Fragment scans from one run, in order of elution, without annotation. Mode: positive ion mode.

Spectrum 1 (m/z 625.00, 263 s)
#m/z (Th), Relative
133.0870, 0.04
508.2994, 0.34
509.3023, 0.09
569.3145, 1.00
570.3176, 0.26
571.3198, 0.05
585.2890, 0.11
598.4173, 0.06
620.3994, 0.72
621.4031, 0.23
622.4044, 0.05

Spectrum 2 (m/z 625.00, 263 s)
#m/z (Th), Relative
133.0868, 0.04
508.2996, 0.27
509.3025, 0.07
547.3326, 0.04
569.3148, 1.00
570.3178, 0.26
571.3199, 0.06
585.2883, 0.11
620.3994, 0.37
621.4025, 0.12

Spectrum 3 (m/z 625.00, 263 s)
#m/z (Th), Relative
133.0866, 0.04
449.3102, 0.05
508.2996, 0.21
509.3025, 0.05
547.3326, 0.04
569.3144, 1.00
570.3193, 0.25
571.3230, 0.05
585.2887, 0.11
620.4000, 0.30
621.4029, 0.10

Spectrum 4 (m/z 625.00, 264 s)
#m/z (Th), Relative
133.0869, 0.05
184.1335, 0.05
449.3099, 0.08
508.2999, 0.18
509.3037, 0.05
547.3330, 0.04
569.3149, 1.00
570.3181, 0.25
571.3204, 0.06
583.2940, 0.07
585.2890, 0.10
607.3685, 0.05
620.3996, 0.43
621.4026, 0.14

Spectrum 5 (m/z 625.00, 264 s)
#m/z (Th), Relative
114.0918, 0.07
184.1333, 0.11
301.0716, 0.08
422.2607, 0.06
449.3098, 0.19
508.2997, 0.17
569.3146, 1.00
570.3178, 0.25
583.2936, 0.12
585.2882, 0.10
598.4178, 0.08
607.3684, 0.08
620.3996, 0.81
621.4030, 0.27

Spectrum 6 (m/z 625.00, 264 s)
#m/z (Th), Relative
114.0918, 0.11
166.1230, 0.13
184.1339, 0.29
284.2226, 0.14
301.0718, 0.14
422.2609, 0.11
449.3104, 0.35
508.2994, 0.10
569.3148, 0.63
570.3179, 0.15
583.2933, 0.11
607.3683, 0.11
620.3997, 1.00
621.4033, 0.32

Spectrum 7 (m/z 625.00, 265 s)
#m/z (Th), Relative
114.0916, 0.19
120.0813, 0.16
156.0772, 0.16
166.1229, 0.32
184.1336, 0.64
284.2226, 0.32
301.0713, 0.26
421.2412, 0.16
435.2208, 0.18
449.3098, 0.65
569.3134, 0.36
607.3676, 0.21
620.3994, 1.00
621.4028, 0.34

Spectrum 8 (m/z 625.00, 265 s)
#m/z (Th), Relative
114.0915, 0.24
120.0807, 0.19
166.1232, 0.37
184.1335, 0.74
284.2225, 0.37
301.0714, 0.37
311.1833, 0.21
421.2400, 0.24
435.2217, 0.26
449.3096, 1.00
450.3127, 0.24
463.1239, 0.18
607.3672, 0.34
620.3982, 0.61

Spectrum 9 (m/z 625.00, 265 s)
#m/z (Th), Relative
114.0917, 0.20
166.1230, 0.16
184.1337, 0.35
284.2230, 0.18
301.0716, 0.31
311.1837, 0.20
350.2415, 0.14
421.2410, 0.24
435.2217, 0.21
449.3100, 1.00
450.3127, 0.24
463.1247, 0.15
607.3683, 0.28
620.3970, 0.19

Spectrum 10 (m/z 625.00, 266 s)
#m/z (Th), Relative
114.0919, 0.14
120.0811, 0.09
184.1337, 0.11
206.1182, 0.11
227.0602, 0.09
301.0714, 0.18
311.1833, 0.15
421.2412, 0.23
435.2209, 0.16
449.3102, 1.00
450.3133, 0.24
463.1240, 0.10
465.2713, 0.09
607.3675, 0.17

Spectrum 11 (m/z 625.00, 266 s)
#m/z (Th), Relative
114.0920, 0.11
120.0811, 0.09
206.1183, 0.14
221.0929, 0.10
301.0719, 0.17
311.1840, 0.12
421.2413, 0.19
426.2026, 0.08
435.2209, 0.16
449.3102, 1.00
450.3133, 0.24
463.1242, 0.08
465.2708, 0.09
607.3674, 0.13

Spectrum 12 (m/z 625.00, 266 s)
#m/z (Th), Relative
114.0917, 0.11
120.0810, 0.10
206.1180, 0.16
221.0925, 0.12
301.0711, 0.25
311.1837, 0.10
421.2405, 0.17
426.2032, 0.11
435.2204, 0.19
449.3100, 1.00
450.3130, 0.24
463.1237, 0.12
465.2704, 0.11
607.3677, 0.13

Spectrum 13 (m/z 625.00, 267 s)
#m/z (Th), Relative
114.0916, 0.13
120.0809, 0.12
198.0672, 0.12
206.1183, 0.19
221.0923, 0.13
301.0718, 0.54
421.2410, 0.18
435.2211, 0.23
449.3099, 1.00
450.3134, 0.25
463.1241, 0.26
465.2697, 0.12
607.3679, 0.18
619.3683, 0.12

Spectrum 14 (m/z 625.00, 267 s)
#m/z (Th), Relative
114.0919, 0.17
172.0874, 0.21
198.0668, 0.24
206.1181, 0.18
243.0888, 0.19
301.0710, 0.98
311.1828, 0.17
421.2408, 0.33
435.2210, 0.29
448.2780, 0.17
449.3094, 1.00
450.3125, 0.24
463.1236, 0.54
607.3672, 0.25

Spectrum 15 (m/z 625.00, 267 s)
#m/z (Th), Relative
114.0917, 0.19
172.0870, 0.30
198.0668, 0.34
243.0885, 0.26
301.0715, 1.00
311.1835, 0.18
414.3330, 0.21
421.2406, 0.43
435.2207, 0.29
448.2778, 0.23
449.3091, 0.82
463.1241, 0.53
535.3478, 0.22
607.3675, 0.27

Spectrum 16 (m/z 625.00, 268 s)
#m/z (Th), Relative
138.0915, 0.27
172.0869, 0.37
198.0665, 0.39
243.0886, 0.30
301.0711, 0.82
414.3321, 0.32
421.2408, 0.56
435.2203, 0.31
448.2780, 0.33
449.3083, 1.00
463.1233, 0.41
535.3455, 0.25
607.3681, 0.36
619.3682, 0.25

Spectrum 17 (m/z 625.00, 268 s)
#m/z (Th), Relative
114.0919, 0.23
138.0914, 0.21
146.0607, 0.19
172.0875, 0.18
198.0672, 0.18
301.0711, 0.31
414.3325, 0.19
421.2409, 0.34
435.2214, 0.21
448.2776, 0.25
449.3088, 1.00
450.3124, 0.25
607.3676, 0.25
619.3672, 0.19

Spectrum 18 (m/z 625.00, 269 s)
#m/z (Th), Relative
114.0919, 0.18
118.0655, 0.13
138.0919, 0.14
146.0610, 0.13
157.0764, 0.14
273.1683, 0.14
301.0718, 0.13
421.2405, 0.20
435.2207, 0.15
448.2782, 0.19
449.3093, 1.00
450.3126, 0.22
607.3669, 0.16
619.3672, 0.16

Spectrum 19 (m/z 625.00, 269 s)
#m/z (Th), Relative
114.0917, 0.21
118.0654, 0.18
130.0649, 0.16
157.0763, 0.18
273.1678, 0.21
421.2405, 0.22
435.2199, 0.15
448.2788, 0.17
449.3096, 1.00
450.3130, 0.24
569.2778, 0.16
607.3671, 0.15
613.3392, 0.14
619.3685, 0.16

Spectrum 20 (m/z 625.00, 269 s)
#m/z (Th), Relative
112.1123, 0.24
114.0920, 0.30
118.0652, 0.32
130.0652, 0.30
157.0760, 0.36
273.1671, 0.38
421.2409, 0.45
435.2207, 0.29
449.3092, 1.00
450.3122, 0.24
569.2794, 0.24
607.3677, 0.25
613.3395, 0.64
619.3669, 0.23

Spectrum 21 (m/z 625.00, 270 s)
#m/z (Th), Relative
112.1123, 0.17
114.0915, 0.17
118.0656, 0.25
128.0628, 0.16
130.0653, 0.22
157.0758, 0.26
273.1676, 0.33
421.2404, 0.50
435.2197, 0.30
449.3089, 0.42
607.3674, 0.23
613.3407, 1.00
614.3435, 0.29
619.3675, 0.17

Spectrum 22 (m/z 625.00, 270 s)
#m/z (Th), Relative
118.0652, 0.12
128.0622, 0.11
130.0655, 0.10
135.0803, 0.10
157.0754, 0.11
171.0806, 0.10
273.1679, 0.21
421.2405, 0.36
435.2202, 0.21
449.3090, 0.10
607.3676, 0.15
613.3401, 1.00
614.3434, 0.26
619.3672, 0.11

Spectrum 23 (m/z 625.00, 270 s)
#m/z (Th), Relative
114.0917, 0.07
120.0809, 0.06
128.0623, 0.09
135.0807, 0.08
146.0605, 0.07
171.0808, 0.08
273.1675, 0.17
421.2404, 0.24
435.2198, 0.15
607.3676, 0.10
613.3400, 1.00
614.3438, 0.29
615.3446, 0.06
619.3661, 0.09

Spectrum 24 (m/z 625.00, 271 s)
#m/z (Th), Relative
114.0917, 0.07
120.0807, 0.06
128.0621, 0.06
135.0807, 0.07
146.0608, 0.07
273.1677, 0.15
421.2411, 0.18
435.2202, 0.10
591.3594, 0.06
607.3687, 0.06
613.3406, 1.00
614.3445, 0.28
615.3466, 0.06
619.3683, 0.06

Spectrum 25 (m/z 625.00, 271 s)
#m/z (Th), Relative
114.0918, 0.07
120.0810, 0.07
133.0866, 0.05
135.0809, 0.06
146.0610, 0.07
273.1680, 0.14
421.2410, 0.15
435.2201, 0.07
591.3594, 0.06
607.3679, 0.05
608.3804, 0.05
613.3402, 1.00
614.3438, 0.27
615.3456, 0.06

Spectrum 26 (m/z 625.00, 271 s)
#m/z (Th), Relative
114.0916, 0.06
120.0809, 0.06
133.0873, 0.05
135.0807, 0.06
146.0604, 0.06
273.1680, 0.12
337.2098, 0.05
421.2409, 0.10
449.3102, 0.06
591.3594, 0.05
608.3804, 0.04
613.3406, 1.00
614.3444, 0.27
615.3459, 0.07

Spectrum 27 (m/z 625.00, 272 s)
#m/z (Th), Relative
114.0915, 0.05
133.0872, 0.04
135.0806, 0.04
146.0609, 0.04
273.1678, 0.08
337.2098, 0.04
421.2407, 0.04
449.3101, 0.07
591.3594, 0.06
613.3402, 1.00
614.3437, 0.27
615.3456, 0.07

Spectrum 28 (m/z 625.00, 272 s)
#m/z (Th), Relative
114.0917, 0.05
133.0868, 0.04
273.1678, 0.05
449.3096, 0.07
591.3590, 0.05
613.3408, 1.00
614.3444, 0.28
615.3458, 0.07

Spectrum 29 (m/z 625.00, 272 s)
#m/z (Th), Relative
114.0917, 0.05
133.0872, 0.05
273.1676, 0.05
337.2105, 0.05
449.3094, 0.11
591.3596, 0.06
613.3405, 1.00
614.3441, 0.27
615.3462, 0.07

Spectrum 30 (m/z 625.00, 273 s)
#m/z (Th), Relative
114.0917, 0.09
120.0809, 0.07
135.0803, 0.07
146.0603, 0.07
221.0922, 0.09
273.1679, 0.06
337.2095, 0.08
411.2242, 0.05
446.2283, 0.05
449.3100, 0.21
591.3599, 0.06
613.3403, 1.00
614.3442, 0.27
615.3453, 0.06

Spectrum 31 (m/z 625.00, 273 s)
#m/z (Th), Relative
114.0919, 0.23
120.0812, 0.20
135.0804, 0.18
146.0603, 0.18
221.0922, 0.24
337.2097, 0.23
411.2246, 0.11
435.1584, 0.12
446.2287, 0.14
449.3098, 0.51
450.3118, 0.13
613.3401, 1.00
614.3442, 0.28
621.3828, 0.10

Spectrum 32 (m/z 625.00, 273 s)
#m/z (Th), Relative
114.0919, 0.52
120.0811, 0.37
135.0804, 0.32
146.0605, 0.35
220.1700, 0.22
221.0927, 0.54
337.2100, 0.62
435.1584, 0.23
436.2786, 0.24
446.2284, 0.32
449.3100, 1.00
450.3123, 0.25
613.3410, 0.71
621.3828, 0.22

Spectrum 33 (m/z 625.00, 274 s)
#m/z (Th), Relative
114.0916, 0.53
120.0807, 0.31
135.0805, 0.24
146.0605, 0.31
162.1279, 0.19
220.1699, 0.26
221.0924, 0.46
337.2098, 0.65
436.2784, 0.22
446.2288, 0.32
449.3097, 1.00
450.3127, 0.25
620.3068, 0.22
621.3825, 0.21

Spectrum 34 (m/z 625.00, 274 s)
#m/z (Th), Relative
114.0918, 0.33
120.0808, 0.25
135.0799, 0.13
146.0604, 0.28
162.1279, 0.13
220.1701, 0.20
221.0925, 0.34
337.2102, 0.38
436.2790, 0.14
446.2286, 0.22
449.3099, 1.00
450.3124, 0.23
620.3081, 0.23
621.3828, 0.18

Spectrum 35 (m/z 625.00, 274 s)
#m/z (Th), Relative
114.0916, 0.20
120.0809, 0.24
146.0603, 0.29
208.1331, 0.09
220.1697, 0.15
221.0924, 0.35
337.2098, 0.20
446.2283, 0.26
449.3093, 1.00
450.3124, 0.25
539.3212, 0.10
620.3074, 0.29
621.3089, 0.10
621.3817, 0.22

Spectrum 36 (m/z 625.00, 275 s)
#m/z (Th), Relative
114.0917, 0.14
120.0811, 0.31
146.0603, 0.32
208.1335, 0.13
221.0927, 0.56
446.2289, 0.43
447.2323, 0.12
449.3098, 1.00
450.3130, 0.25
539.3218, 0.11
620.3084, 0.38
621.3097, 0.13
621.3826, 0.33
622.3875, 0.11

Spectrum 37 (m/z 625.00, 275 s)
#m/z (Th), Relative
114.0916, 0.17
120.0810, 0.49
146.0605, 0.39
208.1336, 0.20
221.0923, 0.93
428.2180, 0.15
446.2282, 0.69
447.2312, 0.17
449.3093, 1.00
450.3124, 0.24
620.3079, 0.50
621.3097, 0.18
621.3823, 0.54
622.3867, 0.18

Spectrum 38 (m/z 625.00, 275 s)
#m/z (Th), Relative
114.0920, 0.21
120.0813, 0.55
146.0609, 0.39
177.0951, 0.19
208.1336, 0.22
221.0927, 1.00
446.2292, 0.76
447.2317, 0.19
449.3102, 0.78
450.3135, 0.18
619.3683, 0.18
620.3080, 0.52
621.3832, 0.73
622.3862, 0.23

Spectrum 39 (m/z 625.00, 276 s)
#m/z (Th), Relative
114.0918, 0.27
120.0811, 0.50
121.0289, 0.29
146.0607, 0.37
156.0773, 0.20
177.0921, 0.27
221.0924, 0.83
275.0923, 0.20
446.2282, 0.67
449.3089, 0.50
619.3682, 0.29
620.3080, 0.54
621.3823, 1.00
622.3851, 0.31

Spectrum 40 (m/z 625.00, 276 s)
#m/z (Th), Relative
114.0918, 0.25
120.0805, 0.29
121.0288, 0.32
146.0612, 0.23
177.0893, 0.28
221.0925, 0.39
446.2279, 0.31
449.3083, 0.20
465.2675, 0.27
479.2472, 0.21
619.3671, 0.23
620.3083, 0.38
621.3830, 1.00
622.3870, 0.33

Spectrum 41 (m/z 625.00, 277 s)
#m/z (Th), Relative
114.0919, 0.23
120.0806, 0.15
121.0290, 0.25
135.0809, 0.16
146.0617, 0.17
177.0893, 0.25
350.2416, 0.15
414.3328, 0.14
436.2783, 0.17
465.2675, 0.30
479.2470, 0.19
620.3083, 0.18
621.3837, 1.00
622.3865, 0.33

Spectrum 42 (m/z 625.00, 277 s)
#m/z (Th), Relative
114.0917, 0.16
121.0289, 0.16
177.0901, 0.14
256.1092, 0.15
331.0812, 0.13
350.2411, 0.12
436.2778, 0.16
448.2781, 0.12
465.2673, 0.24
479.2465, 0.16
507.1812, 0.13
599.4013, 0.12
621.3832, 1.00
622.3862, 0.34

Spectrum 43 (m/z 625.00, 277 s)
#m/z (Th), Relative
114.0917, 0.11
121.0290, 0.11
135.0804, 0.09
256.1094, 0.12
331.0811, 0.12
378.1367, 0.09
436.2783, 0.10
448.2780, 0.15
465.2666, 0.16
479.2462, 0.16
507.1808, 0.11
599.4016, 0.11
621.3828, 1.00
622.3864, 0.33

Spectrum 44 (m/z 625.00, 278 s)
#m/z (Th), Relative
114.0915, 0.09
121.0289, 0.10
135.0803, 0.07
146.0610, 0.07
156.0779, 0.07
256.1094, 0.08
331.0818, 0.17
448.2783, 0.18
465.2666, 0.12
479.2466, 0.19
507.1816, 0.08
599.4013, 0.11
621.3830, 1.00
622.3864, 0.32

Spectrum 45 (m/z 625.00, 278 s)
#m/z (Th), Relative
114.0918, 0.08
121.0287, 0.13
138.0919, 0.07
146.0607, 0.08
156.0776, 0.09
331.0815, 0.25
448.2785, 0.18
465.2667, 0.12
479.2466, 0.21
493.1347, 0.07
599.4023, 0.11
613.3052, 0.07
621.3831, 1.00
622.3869, 0.33

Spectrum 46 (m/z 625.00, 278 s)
#m/z (Th), Relative
114.0915, 0.08
121.0287, 0.20
138.0918, 0.09
146.0611, 0.11
156.0782, 0.13
331.0816, 0.39
448.2791, 0.14
465.2668, 0.19
479.2462, 0.19
493.1346, 0.11
599.4012, 0.10
613.3056, 0.09
621.3829, 1.00
622.3864, 0.33

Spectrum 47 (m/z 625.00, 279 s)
#m/z (Th), Relative
114.0920, 0.08
121.0288, 0.24
138.0914, 0.09
146.0609, 0.11
156.0780, 0.12
189.0911, 0.09
331.0817, 0.45
448.2791, 0.09
465.2665, 0.21
479.2464, 0.12
493.1346, 0.10
599.4023, 0.10
621.3831, 1.00
622.3862, 0.32

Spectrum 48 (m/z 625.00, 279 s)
#m/z (Th), Relative
114.0920, 0.07
121.0288, 0.22
138.0919, 0.09
146.0614, 0.10
156.0778, 0.09
171.0813, 0.07
189.0915, 0.08
331.0817, 0.42
332.0853, 0.07
465.2670, 0.17
479.2466, 0.08
599.4016, 0.10
621.3836, 1.00
622.3870, 0.32

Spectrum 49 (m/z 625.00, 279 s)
#m/z (Th), Relative
114.0911, 0.06
121.0285, 0.15
138.0919, 0.07
146.0610, 0.10
156.0782, 0.08
200.0716, 0.07
331.0815, 0.37
411.2242, 0.07
465.2663, 0.14
562.3920, 0.06
599.4010, 0.10
621.3827, 1.00
622.3860, 0.33
623.3884, 0.07

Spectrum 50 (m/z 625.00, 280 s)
#m/z (Th), Relative
114.0917, 0.07
120.0804, 0.09
121.0287, 0.10
138.0914, 0.07
146.0610, 0.12
200.0711, 0.08
331.0815, 0.31
411.2247, 0.08
465.2669, 0.15
562.3931, 0.09
599.4012, 0.10
621.3835, 1.00
622.3865, 0.33
623.3873, 0.07

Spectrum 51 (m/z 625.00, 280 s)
#m/z (Th), Relative
114.0916, 0.09
120.0807, 0.12
133.0875, 0.09
146.0607, 0.16
200.0713, 0.11
265.1184, 0.11
331.0818, 0.23
465.2668, 0.23
479.2452, 0.09
490.2552, 0.08
562.3935, 0.13
599.4006, 0.11
621.3831, 1.00
622.3860, 0.32

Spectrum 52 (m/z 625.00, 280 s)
#m/z (Th), Relative
114.0919, 0.11
120.0808, 0.15
133.0882, 0.16
146.0606, 0.25
265.1185, 0.15
331.0822, 0.15
448.2782, 0.10
465.2675, 0.34
479.2466, 0.14
490.2560, 0.10
562.3945, 0.18
599.4014, 0.10
621.3835, 1.00
622.3870, 0.31

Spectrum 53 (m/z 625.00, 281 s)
#m/z (Th), Relative
114.0920, 0.12
120.0807, 0.20
133.0872, 0.15
146.0607, 0.40
177.1088, 0.11
265.1188, 0.18
465.2669, 0.42
473.2396, 0.11
479.2468, 0.21
490.2560, 0.10
562.3940, 0.23
599.4012, 0.11
621.3834, 1.00
622.3860, 0.32

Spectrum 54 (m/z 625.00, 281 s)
#m/z (Th), Relative
114.0914, 0.15
120.0806, 0.21
146.0604, 0.55
222.1850, 0.12
265.1180, 0.19
292.1653, 0.14
465.2661, 0.43
473.2390, 0.16
479.2459, 0.25
559.3477, 0.17
562.3936, 0.45
563.3948, 0.13
621.3828, 1.00
622.3866, 0.33

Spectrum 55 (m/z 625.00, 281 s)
#m/z (Th), Relative
118.0653, 0.23
120.0810, 0.31
146.0604, 1.00
222.1855, 0.26
265.1194, 0.28
292.1656, 0.23
465.2673, 0.48
473.2399, 0.30
479.2468, 0.30
559.3497, 0.38
562.3940, 0.93
563.3960, 0.28
621.3835, 0.91
622.3867, 0.30

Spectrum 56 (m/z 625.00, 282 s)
#m/z (Th), Relative
118.0656, 0.23
120.0810, 0.25
146.0605, 1.00
147.1139, 0.20
222.1856, 0.28
265.1183, 0.19
292.1660, 0.27
465.2670, 0.35
473.2396, 0.32
479.2465, 0.19
559.3491, 0.44
562.3937, 0.77
563.3956, 0.24
621.3831, 0.37

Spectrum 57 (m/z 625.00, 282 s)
#m/z (Th), Relative
118.0656, 0.22
120.0811, 0.32
146.0605, 1.00
147.1137, 0.18
173.0930, 0.15
222.1857, 0.27
265.1186, 0.26
292.1662, 0.25
465.2675, 0.33
473.2402, 0.30
484.2449, 0.28
559.3495, 0.39
562.3939, 0.50
563.3965, 0.15

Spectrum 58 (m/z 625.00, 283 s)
#m/z (Th), Relative
114.0916, 0.20
118.0655, 0.20
120.0810, 0.51
146.0604, 1.00
220.1337, 0.24
222.1855, 0.25
255.0658, 0.24
265.1185, 0.43
292.1659, 0.21
465.2670, 0.33
473.2399, 0.30
484.2443, 0.46
559.3489, 0.35
562.3933, 0.46

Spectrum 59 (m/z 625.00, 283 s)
#m/z (Th), Relative
114.0920, 0.33
120.0812, 0.74
146.0605, 1.00
220.1344, 0.31
251.1029, 0.35
255.0662, 0.57
265.1188, 0.60
337.2100, 0.41
465.2668, 0.33
473.2409, 0.24
484.2449, 0.66
490.2552, 0.40
559.3493, 0.28
562.3929, 0.52

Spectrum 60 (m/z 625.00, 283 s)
#m/z (Th), Relative
114.0920, 0.46
120.0813, 0.66
146.0608, 0.73
200.0716, 0.26
220.1335, 0.24
251.1033, 0.34
255.0660, 1.00
265.1192, 0.45
337.2101, 0.63
411.2247, 0.25
436.2785, 0.25
484.2450, 0.48
490.2550, 0.36
562.3931, 0.62

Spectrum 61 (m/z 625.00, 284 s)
#m/z (Th), Relative
114.0917, 0.37
120.0808, 0.33
138.0919, 0.17
146.0605, 0.35
200.0710, 0.23
255.0659, 1.00
265.1186, 0.21
337.2099, 0.55
411.2242, 0.25
436.2781, 0.19
484.2449, 0.18
490.2545, 0.18
562.3927, 0.66
563.3972, 0.19

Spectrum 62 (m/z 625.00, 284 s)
#m/z (Th), Relative
114.0918, 0.33
120.0807, 0.20
138.0917, 0.14
146.0605, 0.21
184.0740, 0.17
200.0713, 0.25
255.0658, 1.00
256.0691, 0.16
337.2104, 0.45
411.2243, 0.19
436.2780, 0.15
562.3930, 0.77
563.3962, 0.24
620.3085, 0.15

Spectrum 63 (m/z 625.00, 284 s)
#m/z (Th), Relative
114.0916, 0.30
120.0808, 0.14
146.0606, 0.16
184.0741, 0.25
184.1126, 0.17
200.0716, 0.34
200.1436, 0.14
255.0660, 1.00
256.0695, 0.14
337.2106, 0.30
411.2250, 0.15
562.3935, 0.84
563.3966, 0.26
620.3087, 0.13

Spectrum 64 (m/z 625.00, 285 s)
#m/z (Th), Relative
114.0916, 0.33
120.0813, 0.17
146.0606, 0.17
156.0789, 0.18
184.0737, 0.55
184.1123, 0.17
200.0709, 0.59
200.1432, 0.13
255.0655, 1.00
256.0698, 0.17
337.2098, 0.20
562.3929, 0.88
563.3959, 0.26
620.3072, 0.20

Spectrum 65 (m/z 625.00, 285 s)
#m/z (Th), Relative
114.0919, 0.38
120.0805, 0.22
146.0603, 0.20
156.0794, 0.24
184.0739, 1.00
200.0713, 0.95
255.0663, 0.80
265.1186, 0.16
365.1935, 0.21
463.3259, 0.17
527.4172, 0.18
562.3937, 0.97
563.3962, 0.26
620.3083, 0.42

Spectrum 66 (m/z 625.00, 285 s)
#m/z (Th), Relative
114.0920, 0.39
120.0810, 0.25
146.0609, 0.25
156.0791, 0.26
184.0738, 1.00
200.0711, 0.93
255.0659, 0.42
265.1198, 0.23
350.2415, 0.20
365.1950, 0.24
562.3928, 0.88
563.3961, 0.28
620.3080, 0.77
621.3117, 0.29

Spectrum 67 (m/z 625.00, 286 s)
#m/z (Th), Relative
114.0920, 0.31
120.0808, 0.23
146.0606, 0.19
184.0740, 0.54
200.0714, 0.52
265.1188, 0.20
350.2416, 0.22
463.3253, 0.23
503.2500, 0.21
509.2932, 0.18
562.3932, 0.80
563.3967, 0.22
620.3083, 1.00
621.3104, 0.36

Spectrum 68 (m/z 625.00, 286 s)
#m/z (Th), Relative
114.0918, 0.26
120.0811, 0.18
146.0612, 0.16
184.0734, 0.23
200.0712, 0.27
265.1186, 0.18
350.2415, 0.22
463.3246, 0.24
503.2496, 0.19
509.2933, 0.23
562.3928, 0.74
563.3962, 0.22
620.3083, 1.00
621.3110, 0.36

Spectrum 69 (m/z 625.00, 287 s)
#m/z (Th), Relative
114.0915, 0.30
120.0807, 0.19
146.0609, 0.17
177.0970, 0.16
265.1183, 0.19
350.2408, 0.24
463.3248, 0.28
509.2934, 0.34
523.2715, 0.23
535.3469, 0.20
562.3931, 1.00
563.3962, 0.31
620.3079, 0.93
621.3120, 0.35

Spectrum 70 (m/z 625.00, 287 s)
#m/z (Th), Relative
114.0917, 0.25
120.0806, 0.15
146.0609, 0.13
177.0957, 0.11
350.2409, 0.13
463.3247, 0.18
509.2935, 0.27
523.2726, 0.24
535.3470, 0.15
537.2659, 0.12
562.3936, 1.00
563.3962, 0.30
620.3077, 0.48
621.3104, 0.18

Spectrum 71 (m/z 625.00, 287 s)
#m/z (Th), Relative
114.0918, 0.16
120.0815, 0.09
146.0611, 0.08
452.1813, 0.09
509.2923, 0.17
520.2446, 0.09
523.2722, 0.21
535.3467, 0.08
537.2672, 0.12
540.4128, 0.08
562.3937, 1.00
563.3964, 0.31
620.3077, 0.20
621.3104, 0.08

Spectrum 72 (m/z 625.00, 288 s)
#m/z (Th), Relative
114.0916, 0.12
120.0812, 0.06
133.0872, 0.07
146.0607, 0.07
450.2935, 0.11
452.1819, 0.08
509.2925, 0.12
520.2446, 0.07
523.2717, 0.17
537.2662, 0.10
540.4122, 0.08
562.3937, 1.00
563.3967, 0.32
620.3076, 0.10

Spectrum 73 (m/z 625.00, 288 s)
#m/z (Th), Relative
114.0919, 0.12
133.0874, 0.09
146.0607, 0.06
331.0820, 0.06
450.2932, 0.16
452.1826, 0.05
509.2926, 0.14
523.2725, 0.17
537.2656, 0.07
540.4120, 0.08
562.3939, 1.00
563.3964, 0.31
564.3985, 0.06
620.3074, 0.07

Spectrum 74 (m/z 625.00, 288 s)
#m/z (Th), Relative
114.0914, 0.14
118.0651, 0.10
133.0868, 0.09
145.0756, 0.09
146.0608, 0.08
331.0822, 0.10
450.2931, 0.23
509.2924, 0.18
523.2715, 0.18
527.4158, 0.07
540.4105, 0.08
562.3929, 1.00
563.3956, 0.29
620.3064, 0.07

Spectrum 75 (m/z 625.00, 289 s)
#m/z (Th), Relative
114.0917, 0.19
118.0655, 0.21
120.0809, 0.10
145.0761, 0.21
146.0608, 0.15
227.1548, 0.11
331.0812, 0.15
450.2935, 0.38
451.2970, 0.09
509.2925, 0.23
523.2716, 0.17
527.4149, 0.11
562.3936, 1.00
563.3965, 0.30

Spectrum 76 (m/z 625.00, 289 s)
#m/z (Th), Relative
114.0918, 0.27
118.0654, 0.40
120.0808, 0.19
145.0761, 0.40
146.0611, 0.31
227.1552, 0.23
265.1187, 0.22
331.0818, 0.27
450.2931, 0.71
504.2710, 0.17
509.2926, 0.33
523.2723, 0.20
562.3940, 1.00
563.3955, 0.30

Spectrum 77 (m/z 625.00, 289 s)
#m/z (Th), Relative
114.0917, 0.29
118.0653, 0.51
120.0805, 0.29
145.0763, 0.55
146.0615, 0.41
227.1550, 0.31
265.1186, 0.36
331.0815, 0.31
450.2935, 1.00
451.2962, 0.23
504.2701, 0.36
509.2927, 0.39
562.3931, 0.72
563.3961, 0.23

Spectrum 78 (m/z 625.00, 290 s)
#m/z (Th), Relative
114.0917, 0.24
118.0655, 0.48
120.0806, 0.27
145.0764, 0.48
146.0615, 0.34
227.1558, 0.30
265.1188, 0.39
331.0816, 0.32
450.2935, 1.00
451.2967, 0.24
504.2699, 0.41
509.2931, 0.36
562.3933, 0.47
620.3085, 0.16

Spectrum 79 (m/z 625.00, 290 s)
#m/z (Th), Relative
114.0916, 0.23
118.0657, 0.52
120.0808, 0.32
145.0765, 0.54
146.0618, 0.32
227.1554, 0.31
265.1188, 0.48
331.0817, 0.46
450.2939, 1.00
451.2968, 0.23
504.2707, 0.53
509.2932, 0.45
562.3940, 0.54
620.3079, 0.25

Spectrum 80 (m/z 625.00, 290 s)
#m/z (Th), Relative
114.0917, 0.25
118.0656, 0.54
120.0808, 0.53
145.0764, 0.58
146.0612, 0.44
227.1554, 0.35
265.1185, 0.80
331.0816, 0.68
450.2937, 1.00
504.2701, 0.92
505.2739, 0.26
509.2932, 0.58
562.3938, 0.82
620.3075, 0.53

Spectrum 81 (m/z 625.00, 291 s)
#m/z (Th), Relative
118.0655, 0.25
120.0808, 0.52
145.0762, 0.25
146.0607, 0.37
240.1596, 0.18
265.1185, 0.85
331.0814, 0.40
450.2933, 0.41
504.2701, 1.00
505.2737, 0.28
509.2930, 0.30
562.3932, 0.56
620.3073, 0.60
621.3107, 0.21

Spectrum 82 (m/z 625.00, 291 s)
#m/z (Th), Relative
120.0809, 0.48
146.0604, 0.33
240.1598, 0.19
265.1186, 0.83
331.0813, 0.19
450.2935, 0.16
486.2597, 0.17
504.2701, 1.00
505.2733, 0.28
509.2927, 0.16
562.3936, 0.42
563.3961, 0.13
620.3077, 0.54
621.3109, 0.19

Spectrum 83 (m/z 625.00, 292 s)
#m/z (Th), Relative
120.0810, 0.49
146.0605, 0.30
240.1601, 0.17
265.1189, 0.80
266.1222, 0.12
331.0815, 0.13
486.2602, 0.16
504.2708, 1.00
505.2743, 0.28
509.2934, 0.15
562.3940, 0.43
563.3969, 0.13
620.3082, 0.47
621.3109, 0.17

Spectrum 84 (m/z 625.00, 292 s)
#m/z (Th), Relative
120.0810, 0.50
146.0606, 0.33
240.1599, 0.18
265.1186, 0.81
450.2935, 0.20
486.2598, 0.17
504.2702, 1.00
505.2739, 0.28
509.2934, 0.25
523.2728, 0.13
562.3930, 0.49
563.3965, 0.14
620.3074, 0.43
621.3110, 0.15

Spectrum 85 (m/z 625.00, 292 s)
#m/z (Th), Relative
114.0919, 0.24
120.0809, 0.56
146.0604, 0.37
265.1187, 0.83
267.1594, 0.21
365.1933, 0.21
450.2937, 0.58
504.2703, 1.00
505.2733, 0.27
509.2929, 0.54
523.2725, 0.21
549.3618, 0.21
562.3920, 0.62
620.3078, 0.40

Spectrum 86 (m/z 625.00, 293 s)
#m/z (Th), Relative
114.0916, 0.33
120.0806, 0.34
146.0607, 0.28
265.1190, 0.51
365.1935, 0.34
450.2937, 1.00
451.2974, 0.26
504.2701, 0.59
509.2932, 0.72
523.2723, 0.23
549.3619, 0.23
561.3621, 0.29
562.3903, 0.45
620.3077, 0.20

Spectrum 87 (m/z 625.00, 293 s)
#m/z (Th), Relative
114.0918, 0.28
120.0809, 0.16
146.0604, 0.12
265.1190, 0.19
365.1940, 0.28
450.2941, 1.00
451.2968, 0.23
463.3256, 0.21
504.2698, 0.16
509.2935, 0.48
523.2725, 0.18
549.3622, 0.12
561.3626, 0.21
562.3869, 0.18

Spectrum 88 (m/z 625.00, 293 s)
#m/z (Th), Relative
114.0916, 0.24
120.0807, 0.09
146.0605, 0.09
184.0733, 0.15
233.2018, 0.15
265.1183, 0.09
365.1934, 0.20
450.2937, 1.00
451.2966, 0.23
463.3251, 0.22
509.2933, 0.27
523.2720, 0.13
561.3627, 0.14
562.3798, 0.09

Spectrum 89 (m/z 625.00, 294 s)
#m/z (Th), Relative
104.1074, 0.11
114.0917, 0.21
151.1228, 0.09
184.0737, 0.25
233.2021, 0.16
365.1932, 0.11
428.3116, 0.08
450.2939, 1.00
451.2968, 0.24
463.3253, 0.20
468.2365, 0.14
509.2937, 0.11
523.2731, 0.07
561.3619, 0.07

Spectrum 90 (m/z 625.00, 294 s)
#m/z (Th), Relative
104.1075, 0.15
114.0918, 0.19
151.1233, 0.08
184.0739, 0.33
210.1489, 0.05
233.2018, 0.13
297.2170, 0.06
365.1935, 0.05
428.3123, 0.08
450.2243, 0.04
450.2937, 1.00
451.2969, 0.24
463.3255, 0.16
468.2360, 0.18

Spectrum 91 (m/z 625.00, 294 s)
#m/z (Th), Relative
104.1073, 0.20
114.0917, 0.15
151.1227, 0.07
184.0733, 0.46
210.1488, 0.05
233.2017, 0.12
297.2177, 0.05
428.3118, 0.08
450.2239, 0.06
450.2933, 1.00
451.2969, 0.24
463.3247, 0.14
468.2357, 0.26
469.2386, 0.05

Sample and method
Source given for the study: cover crops
Preparation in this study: Root exudates from hydroponic cultures; Acquity UPLC (T3 column) with Xevo G2-XS Q-TOF, positive mode, DIA acquisition.
Study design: Root exudates of 19 cover crop species grown hydroponically were profiled by LC-MS/MS in DIA mode. The design compares exudate chemistry across crop species, with three replicates per species plus QC, prep and water blanks.
Setting: hydroponic
Method: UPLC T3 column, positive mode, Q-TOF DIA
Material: root exudate
Project: CoverCrop RootExudates LCMS/MS DIA
Repository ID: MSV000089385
